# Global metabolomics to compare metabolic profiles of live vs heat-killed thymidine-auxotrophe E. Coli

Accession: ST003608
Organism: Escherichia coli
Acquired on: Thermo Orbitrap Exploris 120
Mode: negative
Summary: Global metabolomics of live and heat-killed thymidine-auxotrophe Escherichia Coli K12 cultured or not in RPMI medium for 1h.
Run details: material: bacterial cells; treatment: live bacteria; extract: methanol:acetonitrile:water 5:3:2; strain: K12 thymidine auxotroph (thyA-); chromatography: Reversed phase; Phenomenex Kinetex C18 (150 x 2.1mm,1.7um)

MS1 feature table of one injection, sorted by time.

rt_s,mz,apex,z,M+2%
224,266.804,5.1e5,-,-
224,162.842,4.3e5,-,-
224,164.840,3.6e5,-,-
224,326.760,2.8e5,-,-
224,122.072,2.7e5,-,-
224,328.757,2.4e5,-,-
224,138.971,2.2e5,-,-
224,316.890,2.1e5,-,-
224,442.677,1.5e5,-,-
224,386.715,1.4e5,-,-
224,500.636,1.3e5,-,-
224,145.051,1.3e5,-,-
224,228.125,1.2e5,-,-
224,102.957,1.0e5,-,-
224,388.712,1.0e5,-,-
224,204.051,9.5e4,-,-
224,402.689,8.6e4,-,-
224,342.734,7.9e4,-,-
224,161.914,7.5e4,-,-
224,518.607,7.0e4,-,-
225,237.916,5.2e5,-,-
225,256.922,4.9e5,-,-
225,254.927,4.5e5,-,-
225,378.852,2.8e5,-,-
225,294.896,2.6e5,-,-
225,166.994,2.4e5,-,-
225,156.991,2.3e5,-,-
225,502.633,1.5e5,-,-
225,444.674,1.4e5,-,-
225,223.020,1.4e5,-,-
225,324.763,1.4e5,-,-
225,562.588,1.1e5,-,-
225,446.671,1.1e5,-,-
225,560.591,9.4e4,-,-
225,216.919,5.6e5,-,-
225,256.236,5.1e5,-,-
225,354.861,4.2e5,-,-
225,132.953,3.4e5,-,-
225,212.926,3.4e5,-,-
225,291.903,3.3e5,-,-
225,319.884,3.3e5,-,-
225,239.911,2.8e5,-,-
225,356.858,2.6e5,-,-
225,272.893,2.5e5,-,-
225,516.956,2.5e5,-,-
225,274.889,2.1e5,-,-
225,293.899,1.9e5,-,-
225,161.046,1.3e5,-,-
225,525.211,1.2e5,-,-
225,197.902,1.2e5,-,-
225,129.056,1.0e5,-,-
225,166.837,9.6e4,-,-
225,197.808,8.9e4,-,-
225,227.015,5.6e4,-,-
225,179.945,6.5e5,-,-
225,339.012,4.4e5,-,-
225,201.893,4.4e5,-,-
225,138.890,3.3e5,-,-
225,404.208,2.8e5,-,-
225,117.019,2.1e5,-,-
225,72.993,1.7e5,-,-
225,182.937,1.5e5,-,-
225,215.921,1.3e5,-,-
225,359.019,8.7e4,-,-
225,215.129,8.2e4,-,-
225,243.160,8.1e4,-,-
225,218.915,5.6e4,-,-
225,123.969,6.0e5,-,-
225,324.872,4.3e5,1,-
225,124.966,4.0e5,-,-
225,305.032,3.9e5,-,-
225,119.924,3.4e5,-,-
225,243.069,3.0e5,-,-
225,323.042,2.6e5,-,-
225,303.036,2.4e5,-,-
225,174.954,2.2e5,-,-
225,341.009,1.9e5,-,-
225,171.103,1.6e5,-,-
225,464.812,1.5e5,-,-
225,242.176,1.4e5,-,-
225,748.682,1.3e5,-,-
225,85.008,1.3e5,-,-
225,750.679,1.2e5,-,-
225,630.745,1.2e5,-,-
225,411.257,1.2e5,-,-
225,490.806,1.2e5,-,-
225,690.711,9.1e4,-,-
225,120.923,7.7e4,-,-
225,95.025,7.3e4,-,-
225,511.182,6.1e4,-,-
225,129.019,5.0e4,-,-
226,123.902,6.6e5,-,-
226,325.038,4.9e5,-,-
226,322.876,4.9e5,-,-
226,402.849,4.4e5,1,-
226,387.000,4.3e5,-,-
226,264.905,3.9e5,-,-
226,260.914,3.8e5,-,-
226,240.077,3.5e5,-,-
226,242.903,3.4e5,-,-
226,606.747,3.3e5,1,79
226,524.779,2.7e5,1,91
226,125.900,2.6e5,-,-
226,280.866,2.6e5,-,-
226,546.780,2.5e5,1,74
226,226.943,2.0e5,-,-
226,386.835,1.8e5,-,-
226,528.935,1.8e5,-,-
226,420.972,1.7e5,1,-
226,294.815,1.5e5,-,-
226,381.847,1.4e5,-,-
226,300.098,1.2e5,-,-
226,444.805,1.2e5,-,-
226,168.972,1.2e5,-,-
226,263.909,1.1e5,-,-
226,385.004,1.1e5,-,-
226,444.971,1.1e5,-,-
226,301.095,1.1e5,-,-
226,709.100,1.1e5,-,-
226,301.040,1.1e5,-,-
226,480.810,9.6e4,-,-
226,127.897,9.1e4,-,-
226,668.876,8.3e4,-,-
226,268.928,8.3e4,-,-
226,246.949,8.2e4,-,-
226,504.771,8.1e4,-,-
226,302.870,7.4e4,-,-
226,73.029,7.3e4,-,-
226,212.877,7.0e4,-,-
226,450.848,7.0e4,-,-
226,250.833,6.9e4,-,-
226,185.118,6.7e4,-,-
226,286.910,6.7e4,-,-
226,538.751,5.6e5,1,80
226,285.083,4.1e5,-,-
226,522.783,3.1e5,-,-
226,154.919,2.2e5,-,-
226,103.004,1.9e5,-,-
226,260.873,1.8e5,-,-
226,368.879,1.7e5,-,-
226,253.217,1.6e5,-,-
226,221.067,1.5e5,-,-
226,323.876,1.1e5,-,-
226,366.883,1.0e5,-,-
226,470.854,9.5e4,-,-
226,352.773,8.8e4,-,-
226,350.776,6.5e4,-,-
226,341.109,6.1e4,-,-
226,558.758,3.6e5,1,64
226,234.859,2.5e5,-,-
226,216.909,1.5e5,-,-
226,156.943,1.4e5,-,-
226,666.714,1.2e5,1,79
226,99.972,1.2e5,-,-
226,542.744,1.1e5,-,-
226,156.916,1.1e5,-,-
226,274.868,8.1e4,-,-
226,256.906,7.7e4,-,-
226,213.150,7.1e4,-,-
226,520.741,5.6e4,-,-
226,96.976,4.0e5,-,-
226,284.268,2.4e5,-,-
226,458.779,1.3e5,-,-
226,664.718,1.2e5,-,-
226,177.949,1.1e5,-,-
226,143.108,1.1e5,-,-
226,284.914,8.7e4,-,-
226,158.925,6.8e4,-,-
226,214.859,6.8e4,-,-
226,176.901,6.4e4,-,-
226,662.721,6.0e4,-,-
227,380.847,5.0e5,-,-
227,157.123,4.5e5,-,-
227,300.874,4.0e5,-,-
227,478.786,2.1e5,1,-
227,181.940,2.0e5,-,-
227,160.934,1.2e5,-,-
227,536.756,9.5e4,-,-
227,301.874,8.1e4,-,-
227,480.772,7.5e4,-,-
227,130.931,7.1e4,-,-
227,298.878,4.1e5,-,-
227,454.787,3.7e5,1,74
227,178.859,2.9e5,-,-
227,158.993,2.5e5,-,-
227,442.810,2.5e5,1,-
227,418.810,2.5e5,1,53
227,462.816,1.8e5,1,-
227,500.779,1.7e5,1,78
227,101.024,1.6e5,-,-
227,523.782,1.1e5,-,-
227,252.838,1.0e5,-,-
227,395.821,9.7e4,-,-
227,596.723,9.4e4,-,-
227,572.104,8.7e4,-,-
227,396.817,7.2e4,-,-
227,556.763,6.8e4,-,-
227,636.735,5.0e4,-,-
227,180.860,3.8e5,-,-
227,315.254,3.7e5,-,-
227,88.988,3.1e5,-,-
227,174.861,2.6e5,-,-
227,177.860,2.5e5,-,-
227,310.855,2.4e5,-,-
227,156.997,2.3e5,-,-
227,438.817,2.3e5,1,100
227,460.820,2.2e5,-,-
227,280.785,2.0e5,-,-
227,182.862,1.7e5,-,-
227,278.784,1.7e5,-,-
227,520.787,1.5e5,1,-
227,277.785,1.5e5,-,-
227,258.837,1.5e5,-,-
227,582.750,1.4e5,1,83
227,276.784,1.3e5,-,-
227,575.104,1.3e5,-,-
227,616.729,1.3e5,-,-
227,573.103,1.2e5,-,-
227,164.889,1.2e5,-,-
227,179.857,1.1e5,-,-
227,256.836,1.1e5,-,-
227,255.837,1.0e5,-,-
227,199.897,9.4e4,-,-
227,614.733,9.4e4,-,-
227,254.836,8.1e4,-,-
227,282.787,8.0e4,-,-
227,163.096,7.9e4,-,-
227,257.176,7.8e4,-,-
227,161.890,7.8e4,-,-
227,580.753,7.0e4,-,-
227,282.782,6.7e4,-,-
227,318.858,6.5e4,-,-
227,234.802,6.3e4,-,-
227,260.834,6.3e4,-,-
227,578.757,6.2e4,-,-
227,329.288,6.2e4,-,-
227,594.727,5.7e4,-,-
227,184.859,5.0e4,-,-
228,312.856,2.9e5,-,-
228,171.139,2.4e5,-,-
228,306.857,2.3e5,-,-
228,309.856,2.1e5,-,-
228,458.825,1.4e5,-,-
228,308.855,1.3e5,-,-
228,274.786,1.3e5,-,-
228,182.857,1.1e5,-,-
228,516.795,1.0e5,-,-
228,276.884,9.9e4,-,-
228,257.922,8.6e4,-,-
228,279.786,8.1e4,-,-
228,162.888,7.7e4,-,-
228,260.839,7.7e4,-,-
228,571.103,6.3e4,-,-
228,158.891,6.1e4,-,-
228,355.861,6.1e4,-,-
228,228.205,5.2e4,-,-
228,258.918,7.1e5,-,-
228,378.852,6.1e5,1,-
228,392.825,4.8e5,1,50
228,240.907,4.8e5,-,-
228,376.856,4.2e5,1,-
228,256.922,4.1e5,-,-
228,198.897,3.8e5,-,-
228,436.821,3.0e5,-,-
228,316.889,2.9e5,1,-
228,254.927,2.9e5,-,-
228,294.896,2.6e5,-,-
228,178.859,2.4e5,-,-
228,416.814,2.3e5,1,-
228,390.829,2.3e5,-,-
228,279.870,2.1e5,-,-
228,358.844,1.9e5,1,-
228,134.898,1.8e5,-,-
228,274.889,1.6e5,-,-
228,314.858,1.5e5,-,-
228,518.791,1.3e5,-,-
228,534.760,1.1e5,-,-
228,259.918,1.0e5,-,-
228,357.023,8.8e4,-,-
228,357.847,7.0e4,-,-
228,452.791,5.9e4,-,-
228,271.228,5.9e4,-,-
228,634.739,5.5e4,-,-
228,498.783,5.1e4,-,-
228,166.891,5.0e4,-,-
228,237.916,3.3e5,-,-
228,239.911,2.5e5,-,-
228,550.775,1.6e5,-,-
228,472.798,1.5e5,1,-
228,179.860,1.4e5,-,-
228,311.856,1.2e5,-,-
228,293.899,1.2e5,-,-
228,154.947,8.6e4,-,-
228,219.106,8.5e4,-,-
228,574.104,7.9e4,-,-
228,361.010,6.3e4,-,-
228,163.890,5.4e4,-,-
228,257.240,4.9e4,-,-
228,339.796,4.4e5,-,-
228,342.798,3.9e5,-,-
228,172.958,2.0e5,-,-
228,185.155,1.1e5,-,-
228,335.797,9.5e4,-,-
228,269.212,9.3e4,-,-
228,144.977,7.9e4,-,-
228,569.105,6.6e4,-,-
228,241.907,6.2e4,-,-
229,65.015,3.7e5,-,-
229,212.926,2.1e5,-,-
229,356.848,2.1e5,-,-
229,291.903,1.8e5,-,-
229,372.862,1.3e5,1,102
229,234.920,1.0e5,-,-
229,437.821,8.6e4,-,-
229,470.802,6.5e4,-,-
229,552.771,2.2e5,1,64
229,530.769,6.3e4,-,-
229,94.981,6.4e5,-,-
229,296.883,7.4e4,-,-
229,391.828,6.4e4,-,-
229,618.890,5.5e4,-,-
229,174.947,5.5e4,-,-
229,177.903,5.4e4,-,-
229,255.926,5.3e4,-,-
229,505.989,5.2e4,-,-
229,352.856,3.0e5,1,-
229,199.805,2.5e5,-,-
229,294.831,1.8e5,-,-
229,78.959,1.4e5,-,-
229,191.020,1.4e5,-,-
229,217.854,1.3e5,-,-
229,222.125,1.2e5,-,-
229,352.865,1.1e5,-,-
229,426.022,8.6e4,-,-
229,514.798,7.0e4,-,-
229,434.826,5.5e4,-,-
229,152.887,5.3e4,-,-
229,535.760,5.3e4,-,-
230,216.854,5.6e5,-,-
230,354.852,4.8e5,1,-
230,199.170,1.9e5,-,-
230,532.765,1.2e5,-,-
230,76.970,7.1e4,-,-
230,314.894,6.6e4,-,-
230,400.763,6.2e4,-,-
230,213.880,5.5e4,-,-
230,96.970,7.1e5,-,-
230,197.808,4.9e5,-,-
230,195.811,3.9e5,-,-
230,227.202,2.9e5,-,-
230,150.890,1.6e5,-,-
230,201.802,6.5e4,-,-
230,100.991,5.8e4,-,-
230,132.923,5.5e4,-,-
230,151.040,1.3e5,-,-
230,343.798,7.7e4,-,-
230,295.831,6.3e4,-,-
231,208.935,2.0e5,-,-
231,234.820,1.6e5,-,-
231,257.819,1.4e5,-,-
231,255.822,1.2e5,-,-
231,196.895,1.0e5,-,-
231,210.931,1.0e5,-,-
231,259.816,5.2e4,-,-
231,334.798,5.7e5,-,-
231,336.796,3.9e5,-,-
231,213.186,9.5e4,-,-
231,154.928,8.8e4,-,-
231,338.801,5.4e4,-,-
231,171.832,5.0e4,-,-
231,176.884,7.3e4,-,-
231,184.986,6.2e4,-,-
231,466.883,8.5e4,-,-
232,337.797,6.9e5,-,-
232,161.100,3.7e5,-,-
232,341.796,1.7e5,-,-
232,463.883,6.1e4,-,-
232,236.817,5.7e4,-,-
232,464.882,6.6e4,-,-
232,176.895,6.3e4,-,-
233,256.902,9.3e4,-,-
233,460.884,5.5e4,-,-
233,484.893,5.8e4,-,-
233,176.936,1.3e5,-,-
233,96.970,6.6e5,-,-
233,174.887,1.9e5,-,-
233,382.967,5.2e4,-,-
234,178.859,1.1e5,-,-
235,92.928,6.9e5,-,-
235,384.968,5.6e4,-,-
235,159.894,4.1e5,-,-
235,196.910,5.6e4,-,-
235,248.838,4.9e4,-,-
235,118.933,4.9e4,-,-
235,214.923,4.8e4,-,-
235,274.879,2.5e5,-,-
235,250.835,5.8e4,-,-
235,275.879,5.2e4,-,-
236,74.962,9.4e4,-,-
236,160.893,4.3e5,-,-
